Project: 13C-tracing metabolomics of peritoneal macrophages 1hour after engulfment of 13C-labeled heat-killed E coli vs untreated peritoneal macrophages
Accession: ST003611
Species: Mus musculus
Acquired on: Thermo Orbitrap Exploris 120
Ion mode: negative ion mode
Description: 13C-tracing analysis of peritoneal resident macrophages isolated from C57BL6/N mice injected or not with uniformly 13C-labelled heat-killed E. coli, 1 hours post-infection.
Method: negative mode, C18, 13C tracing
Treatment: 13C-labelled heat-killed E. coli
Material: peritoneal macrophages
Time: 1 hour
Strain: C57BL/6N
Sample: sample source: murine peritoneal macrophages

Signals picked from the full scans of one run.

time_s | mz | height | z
38 | 168.989 | 3.0e6 | -
38 | 145.963 | 2.9e6 | -
38 | 229.108 | 2.9e6 | -
38 | 287.114 | 2.7e6 | -
38 | 243.124 | 2.7e6 | -
38 | 271.119 | 2.7e6 | -
38 | 241.108 | 2.5e6 | -
38 | 215.129 | 2.4e6 | -
38 | 227.093 | 2.4e6 | -
38 | 301.129 | 2.3e6 | -
38 | 173.009 | 2.0e6 | 1
38 | 255.087 | 1.9e6 | -
38 | 201.113 | 1.9e6 | -
38 | 331.140 | 1.9e6 | -
38 | 185.082 | 1.9e6 | -
38 | 287.150 | 1.8e6 | -
38 | 289.129 | 1.8e6 | -
38 | 299.114 | 1.8e6 | -
38 | 261.134 | 1.8e6 | -
38 | 199.098 | 1.7e6 | -
38 | 212.979 | 1.7e6 | -
38 | 285.134 | 1.7e6 | -
38 | 251.104 | 1.7e6 | -
38 | 257.139 | 1.7e6 | -
38 | 229.145 | 1.7e6 | -
38 | 313.129 | 1.7e6 | -
38 | 317.124 | 1.6e6 | -
38 | 207.012 | 1.6e6 | -
38 | 213.077 | 1.6e6 | -
38 | 231.135 | 1.5e6 | -
38 | 299.150 | 1.5e6 | -
38 | 329.124 | 1.5e6 | -
38 | 275.114 | 1.5e6 | -
38 | 343.140 | 1.5e6 | -
38 | 255.124 | 1.5e6 | -
38 | 345.155 | 1.4e6 | -
38 | 213.113 | 1.4e6 | -
38 | 329.161 | 1.4e6 | -
38 | 375.166 | 1.4e6 | -
38 | 201.124 | 1.4e6 | -
38 | 243.087 | 1.3e6 | -
38 | 357.155 | 1.3e6 | -
38 | 315.109 | 1.3e6 | -
38 | 303.109 | 1.3e6 | -
38 | 129.019 | 1.2e6 | -
38 | 157.087 | 1.2e6 | -
38 | 217.108 | 1.2e6 | -
38 | 361.150 | 1.2e6 | -
38 | 182.010 | 1.2e6 | -
38 | 269.103 | 1.1e6 | -
38 | 283.119 | 1.1e6 | -
38 | 285.098 | 1.1e6 | -
38 | 359.135 | 1.1e6 | -
38 | 141.017 | 1.1e7 | -
38 | 241.012 | 2.1e6 | -
38 | 208.986 | 1.3e6 | -
39 | 99.006 | 6.5e6 | -
39 | 204.971 | 6.2e6 | -
39 | 244.963 | 1.3e6 | -
39 | 100.934 | 1.3e6 | -
40 | 160.936 | 1.7e6 | -
40 | 474.941 | 1.5e6 | 1
40 | 314.969 | 1.2e6 | -
40 | 303.005 | 1.2e6 | -
40 | 331.000 | 1.1e6 | -
40 | 141.017 | 5.4e7 | 1
40 | 99.006 | 1.2e7 | -
40 | 246.981 | 8.2e6 | -
40 | 305.023 | 5.2e6 | 1
40 | 223.020 | 4.0e6 | 1
40 | 368.977 | 3.5e6 | 1
40 | 450.980 | 2.3e6 | -
40 | 516.952 | 1.3e6 | 1
40 | 166.994 | 1.3e6 | -
40 | 345.016 | 4.8e6 | 1
40 | 328.984 | 4.6e6 | 1
40 | 113.022 | 3.7e6 | 1
40 | 410.987 | 3.1e6 | 1
40 | 492.991 | 1.8e6 | 1
40 | 427.019 | 1.8e6 | 1
40 | 127.001 | 7.9e6 | 1
40 | 387.026 | 2.2e6 | 1
40 | 532.983 | 1.4e6 | 1
41 | 181.009 | 1.0e7 | -
41 | 263.013 | 4.6e6 | 1
41 | 232.966 | 1.5e6 | 1
41 | 262.955 | 1.5e6 | 1
41 | 286.974 | 4.7e6 | -
41 | 352.945 | 2.4e6 | -
41 | 392.938 | 1.8e6 | -
41 | 434.949 | 1.7e6 | 1
41 | 84.991 | 1.2e6 | -
41 | 156.991 | 1.2e6 | -
42 | 145.963 | 2.9e6 | -
42 | 220.945 | 1.5e6 | 1
42 | 182.989 | 1.2e6 | -
43 | 204.971 | 6.3e6 | -
43 | 270.942 | 2.5e6 | -
43 | 376.907 | 1.3e6 | 1
43 | 310.935 | 2.2e6 | 1
43 | 162.960 | 2.2e6 | -
43 | 228.932 | 1.7e6 | -
43 | 141.017 | 2.7e7 | -
44 | 113.022 | 1.6e6 | -
44 | 286.916 | 1.2e6 | -
45 | 194.906 | 1.2e6 | -
47 | 194.906 | 1.2e6 | -
47 | 116.929 | 1.8e6 | -
47 | 145.963 | 2.3e6 | -
49 | 116.929 | 2.1e6 | -
51 | 217.003 | 1.4e6 | -
53 | 116.929 | 2.1e6 | -
54 | 217.003 | 1.7e6 | -
56 | 145.963 | 2.3e6 | -
56 | 217.003 | 1.7e6 | -
57 | 235.974 | 1.1e6 | -
58 | 217.003 | 1.6e6 | -
60 | 217.003 | 1.5e6 | -
60 | 235.974 | 1.1e6 | -
61 | 116.929 | 2.3e6 | -
62 | 217.003 | 5.5e6 | 1
62 | 234.976 | 5.3e6 | 1
62 | 174.992 | 2.5e6 | 1
62 | 116.928 | 2.2e6 | -
62 | 202.987 | 1.2e6 | 1
62 | 235.974 | 4.3e6 | 1
63 | 145.963 | 2.3e6 | -
67 | 235.974 | 2.9e6 | -
67 | 116.929 | 2.1e6 | -
68 | 116.929 | 1.9e6 | -
70 | 235.974 | 2.8e6 | -
72 | 116.929 | 2.0e6 | -
72 | 141.017 | 1.2e6 | -
73 | 145.963 | 2.3e6 | -
74 | 235.974 | 2.7e6 | -
75 | 116.929 | 1.8e6 | -
75 | 145.963 | 2.3e6 | -
76 | 235.974 | 2.7e6 | -
76 | 141.017 | 1.4e6 | -
77 | 116.929 | 1.9e6 | -
77 | 141.017 | 1.3e6 | -
77 | 116.929 | 1.8e6 | -
80 | 235.974 | 2.6e6 | -
81 | 116.929 | 1.8e6 | -
82 | 145.963 | 2.4e6 | -
83 | 116.929 | 1.7e6 | -
84 | 141.017 | 1.4e6 | -
85 | 235.974 | 2.6e6 | -
85 | 116.929 | 1.8e6 | -
87 | 141.017 | 1.4e6 | -
87 | 116.929 | 1.8e6 | -
88 | 145.963 | 2.3e6 | -
91 | 145.963 | 2.3e6 | -
92 | 234.976 | 1.8e6 | -
92 | 141.017 | 1.4e6 | -
92 | 145.963 | 2.3e6 | -
95 | 235.974 | 2.5e6 | -
95 | 234.976 | 1.8e6 | -
95 | 141.017 | 1.5e6 | -
96 | 145.963 | 2.3e6 | -
98 | 141.017 | 1.6e6 | -
100 | 145.963 | 2.4e6 | -
100 | 141.017 | 1.8e6 | -
100 | 187.098 | 1.3e6 | 1
101 | 235.974 | 2.4e6 | -
101 | 234.976 | 1.8e6 | 1
102 | 273.098 | 3.6e6 | 1
103 | 259.119 | 1.9e6 | 1
103 | 103.040 | 1.5e6 | 1
103 | 215.092 | 1.5e6 | -
104 | 207.012 | 1.3e6 | -
104 | 171.103 | 6.8e6 | 1
104 | 116.929 | 2.0e6 | -
104 | 168.989 | 3.5e6 | -
104 | 212.979 | 1.7e6 | -
104 | 277.156 | 1.2e6 | 1
105 | 333.092 | 1.6e6 | -
105 | 192.049 | 1.2e6 | 1
105 | 221.082 | 4.7e6 | 1
105 | 173.118 | 1.6e6 | 1
105 | 215.129 | 1.2e6 | 1
105 | 273.134 | 1.4e6 | -
105 | 201.077 | 1.2e6 | -
106 | 287.114 | 1.4e6 | 1
106 | 236.096 | 1.4e6 | -
106 | 241.072 | 2.9e6 | 2
106 | 345.155 | 1.8e6 | 1
106 | 87.009 | 1.6e6 | -
107 | 248.080 | 1.6e7 | 2
107 | 447.187 | 3.0e6 | 1
107 | 185.118 | 2.8e6 | 1
107 | 187.134 | 2.5e6 | 1
107 | 497.168 | 2.3e6 | 1
107 | 281.143 | 2.0e6 | 1
107 | 249.078 | 1.4e6 | 2
107 | 289.129 | 1.2e6 | 1
107 | 389.182 | 1.1e6 | 1
107 | 331.140 | 4.2e6 | 1
107 | 255.088 | 1.6e6 | 2
107 | 251.096 | 1.3e6 | -
107 | 303.145 | 1.2e6 | 1
107 | 243.124 | 1.1e6 | 1
107 | 329.161 | 3.3e6 | 1
107 | 185.082 | 2.9e6 | 1
107 | 279.127 | 2.7e6 | 1
107 | 317.124 | 2.4e6 | 1
107 | 299.045 | 2.0e6 | -
108 | 257.103 | 3.8e6 | 1
108 | 271.119 | 3.0e6 | 1
108 | 87.009 | 1.8e6 | -
108 | 227.129 | 1.4e6 | 1
108 | 116.929 | 5.7e6 | -
108 | 241.108 | 2.3e6 | 1
108 | 275.054 | 2.3e6 | 1
108 | 239.078 | 2.7e7 | 1
108 | 299.099 | 9.8e6 | 1
108 | 285.083 | 4.9e6 | -
108 | 317.161 | 4.3e6 | 1
108 | 240.077 | 2.7e6 | 1
108 | 259.155 | 2.6e6 | 1
108 | 387.203 | 2.1e6 | 1
108 | 257.139 | 1.6e6 | 1
109 | 343.140 | 1.2e6 | 1
110 | 375.202 | 1.3e6 | 1
110 | 533.224 | 7.2e6 | 1
110 | 215.092 | 4.6e6 | 1
110 | 431.229 | 1.5e6 | 1
110 | 275.114 | 1.1e6 | 1
110 | 317.197 | 1.7e6 | 1
111 | 116.929 | 6.3e6 | -
111 | 313.129 | 1.4e6 | 1
111 | 221.121 | 1.1e7 | -
111 | 141.017 | 3.2e6 | 1
111 | 373.187 | 1.5e6 | -
111 | 359.171 | 1.4e6 | 1
111 | 253.108 | 1.1e6 | 1
111 | 287.150 | 1.1e6 | 1
111 | 301.129 | 1.8e6 | 1
111 | 165.041 | 1.1e6 | -
112 | 315.145 | 2.0e6 | 1
112 | 283.137 | 1.5e6 | 1
112 | 242.176 | 1.1e7 | 1
112 | 187.134 | 1.2e6 | 1
113 | 619.261 | 3.8e6 | 1
113 | 315.181 | 2.3e6 | 1
113 | 277.184 | 2.1e6 | 1
113 | 222.125 | 1.4e6 | -
113 | 201.150 | 1.1e6 | 1
113 | 145.963 | 2.7e6 | -
113 | 619.288 | 1.5e6 | 1
113 | 309.153 | 1.4e6 | 1
114 | 265.148 | 6.7e7 | 1
114 | 397.078 | 2.0e6 | 1
114 | 297.153 | 1.1e8 | 1
114 | 221.121 | 1.3e7 | -
114 | 207.106 | 1.2e6 | -
114 | 241.145 | 1.3e6 | 1
114 | 291.200 | 1.2e6 | 1
115 | 134.895 | 4.4e6 | -
115 | 705.298 | 1.9e6 | 1
115 | 243.160 | 1.9e6 | 1
115 | 323.169 | 1.7e6 | 1
115 | 331.176 | 1.3e6 | 1
115 | 311.169 | 2.8e8 | 1
115 | 411.094 | 5.6e6 | 1
115 | 623.345 | 5.2e6 | 1
115 | 279.164 | 2.3e6 | 1
115 | 393.172 | 1.3e6 | 1
115 | 645.327 | 1.2e6 | 1
115 | 309.174 | 6.1e6 | 1
115 | 134.895 | 4.0e6 | -
116 | 145.963 | 2.7e6 | -
116 | 554.346 | 1.5e6 | 1
116 | 213.150 | 1.1e7 | -
116 | 415.197 | 1.3e6 | 1
116 | 601.323 | 1.2e6 | 1
116 | 353.200 | 3.9e6 | 1
116 | 637.360 | 1.4e6 | 1
117 | 299.186 | 1.6e6 | -
117 | 791.334 | 1.4e6 | 1
117 | 325.184 | 2.3e8 | 1
117 | 215.165 | 4.8e6 | 1
117 | 293.179 | 4.5e6 | 1
117 | 425.110 | 3.2e6 | 1
117 | 651.376 | 2.9e6 | 1
117 | 397.227 | 1.9e6 | 1
117 | 509.289 | 2.3e6 | 1
117 | 213.150 | 2.4e7 | 1
117 | 480.310 | 2.4e6 | 1
118 | 158.061 | 1.8e6 | -
118 | 199.134 | 1.2e6 | -
118 | 599.320 | 1.8e6 | 1
118 | 339.200 | 9.0e7 | 1
118 | 337.206 | 2.1e6 | 1
119 | 293.176 | 3.9e6 | 1
119 | 524.299 | 3.5e6 | 1
119 | 473.283 | 2.0e6 | 1
119 | 761.581 | 2.2e6 | 1
119 | 343.213 | 1.4e6 | 1
119 | 417.212 | 1.2e6 | 1
119 | 381.232 | 1.2e6 | 1
120 | 227.165 | 4.1e6 | 1
120 | 401.302 | 2.7e6 | 1
121 | 229.181 | 2.2e6 | 1
121 | 145.963 | 3.1e6 | -
121 | 277.145 | 1.9e6 | 1
122 | 143.108 | 3.3e6 | 1
122 | 239.060 | 1.7e7 | 1
122 | 223.028 | 6.2e6 | 1
122 | 240.059 | 2.4e6 | -
122 | 293.176 | 2.1e6 | 1
123 | 283.192 | 1.8e6 | 1
124 | 395.244 | 1.2e6 | 1
124 | 285.207 | 4.7e6 | 1
124 | 239.129 | 2.9e6 | 1
125 | 243.197 | 5.1e6 | 1
125 | 341.233 | 1.5e6 | 1
125 | 157.123 | 5.4e6 | -
125 | 112.986 | 1.3e6 | -
126 | 375.294 | 3.0e7 | 1
126 | 351.203 | 7.9e6 | -
126 | 134.895 | 3.2e6 | -
126 | 241.181 | 1.4e6 | 1
126 | 464.315 | 1.4e6 | 1
126 | 299.223 | 2.0e6 | 1
126 | 473.218 | 2.2e7 | 1
126 | 459.203 | 2.8e6 | 1
126 | 371.244 | 1.2e6 | 1
127 | 365.164 | 5.7e6 | -
127 | 465.305 | 1.5e6 | 1
127 | 411.170 | 1.3e6 | -
127 | 157.123 | 3.5e7 | 1
127 | 211.134 | 1.4e7 | 1
127 | 487.419 | 7.3e6 | 1
127 | 463.328 | 1.8e6 | 1
127 | 585.492 | 1.4e6 | 1
127 | 255.197 | 1.8e7 | 1
129 | 134.895 | 3.9e6 | -
129 | 145.963 | 3.2e6 | -
129 | 257.212 | 2.0e6 | 1
129 | 446.170 | 2.0e6 | 1
129 | 403.289 | 3.0e6 | -
129 | 134.895 | 5.4e6 | -
129 | 428.874 | 4.3e6 | 1
129 | 269.212 | 4.2e6 | 1
129 | 426.877 | 2.4e6 | -
129 | 112.986 | 2.0e6 | -
129 | 488.895 | 1.6e6 | -
129 | 432.868 | 1.5e6 | -
129 | 490.892 | 1.4e6 | -
129 | 225.150 | 1.3e6 | 1
130 | 136.892 | 2.1e6 | -
130 | 315.254 | 1.1e7 | 1
130 | 604.462 | 1.2e6 | -
131 | 257.176 | 4.4e7 | 1
131 | 313.079 | 9.4e6 | -
131 | 587.471 | 5.4e6 | 1
131 | 563.381 | 1.9e6 | 1
131 | 314.078 | 1.5e6 | -
131 | 865.502 | 8.8e6 | 1
131 | 112.986 | 1.6e6 | -
131 | 134.895 | 4.7e6 | -
131 | 365.218 | 3.7e7 | 1
131 | 305.197 | 2.9e7 | -
131 | 425.185 | 5.1e6 | -
131 | 519.391 | 2.5e6 | -
131 | 389.322 | 1.3e6 | -
131 | 352.206 | 1.1e6 | -
132 | 116.929 | 7.0e6 | -
132 | 325.239 | 1.3e6 | 1
132 | 171.139 | 4.2e7 | 1
132 | 477.344 | 2.3e6 | 1
132 | 112.986 | 1.8e6 | -
132 | 593.373 | 1.2e6 | -
132 | 618.478 | 1.1e6 | -
132 | 841.502 | 8.8e6 | 1
132 | 501.435 | 7.5e6 | 1
132 | 306.197 | 1.7e6 | -
132 | 243.197 | 1.7e6 | 1
132 | 141.017 | 1.5e6 | -
133 | 791.487 | 1.5e6 | 1
133 | 449.294 | 1.9e6 | 1
133 | 473.385 | 1.7e6 | -
133 | 533.406 | 1.5e7 | 1
133 | 306.201 | 3.6e6 | 1
133 | 701.594 | 1.5e6 | 1
134 | 817.503 | 2.8e7 | 1
134 | 327.254 | 9.0e6 | 1
134 | 271.228 | 8.1e6 | 1
134 | 389.293 | 1.9e6 | 1
134 | 823.523 | 1.9e6 | 1
134 | 307.194 | 1.8e6 | 1
134 | 470.261 | 3.0e6 | -
134 | 117.929 | 1.7e6 | -
134 | 90.834 | 1.2e6 | -
134 | 313.239 | 1.1e6 | -
134 | 867.518 | 1.0e7 | 1
134 | 767.487 | 1.3e6 | 1
135 | 269.212 | 3.9e6 | 1
135 | 588.467 | 2.8e6 | 1
